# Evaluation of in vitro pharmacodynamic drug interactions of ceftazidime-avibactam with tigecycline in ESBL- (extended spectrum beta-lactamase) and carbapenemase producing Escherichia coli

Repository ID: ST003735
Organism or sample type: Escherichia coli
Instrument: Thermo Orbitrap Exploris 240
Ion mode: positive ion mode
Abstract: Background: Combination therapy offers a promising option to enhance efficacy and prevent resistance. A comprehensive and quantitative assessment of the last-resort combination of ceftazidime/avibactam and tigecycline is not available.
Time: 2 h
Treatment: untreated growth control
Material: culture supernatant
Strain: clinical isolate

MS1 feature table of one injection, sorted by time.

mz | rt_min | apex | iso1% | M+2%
74.0599 | 14.29 | 6.7e5 | - | -
531.2518 | 14.29 | 6.0e5 | 18 | -
163.1076 | 14.30 | 5.1e6 | 6 | -
333.1879 | 14.30 | 1.3e6 | 12 | 13
261.1556 | 14.30 | 1.2e6 | - | -
494.3082 | 14.30 | 1.0e6 | 25 | -
318.2133 | 14.30 | 9.8e5 | 15 | -
145.0970 | 14.30 | 8.3e5 | - | -
338.1821 | 14.32 | 3.7e6 | 17 | -
103.1229 | 14.32 | 1.7e6 | - | -
84.0806 | 14.32 | 8.7e5 | - | -
128.0705 | 14.32 | 8.7e5 | - | -
529.7407 | 14.32 | 6.3e5 | 45 | -
275.2075 | 14.33 | 9.1e5 | 14 | -
258.1447 | 14.35 | 1.1e6 | 14 | -
668.9930 | 14.35 | 9.9e5 | - | -
570.7852 | 14.36 | 8.1e5 | 61 | -
377.2030 | 14.36 | 6.3e5 | - | -
285.1654 | 14.38 | 2.0e6 | 12 | -
297.0480 | 14.40 | 2.4e6 | 11 | -
328.0629 | 14.40 | 8.4e5 | 11 | -
310.1759 | 14.41 | 2.9e6 | 17 | -
90.0548 | 14.41 | 2.1e6 | - | -
190.6182 | 14.41 | 2.0e6 | 20 | -
669.3273 | 14.41 | 1.0e6 | 64 | -
652.8200 | 14.43 | 9.3e5 | 81 | -
447.2306 | 14.44 | 1.5e6 | 14 | -
397.2689 | 14.44 | 1.0e6 | - | -
397.2720 | 14.44 | 9.2e5 | - | -
699.8512 | 14.46 | 9.0e5 | 52 | -
191.1198 | 14.46 | 5.4e5 | - | -
591.3079 | 14.46 | 5.4e5 | 41 | -
199.1314 | 14.47 | 5.4e6 | 20 | -
89.1072 | 14.47 | 1.3e6 | - | -
391.1935 | 14.49 | 1.8e6 | 22 | -
322.7080 | 14.49 | 1.3e6 | - | -
613.3294 | 14.49 | 5.8e5 | 37 | -
435.2115 | 14.49 | 5.1e5 | - | -
360.1988 | 14.50 | 2.8e6 | 13 | -
319.1721 | 14.50 | 1.0e6 | 13 | -
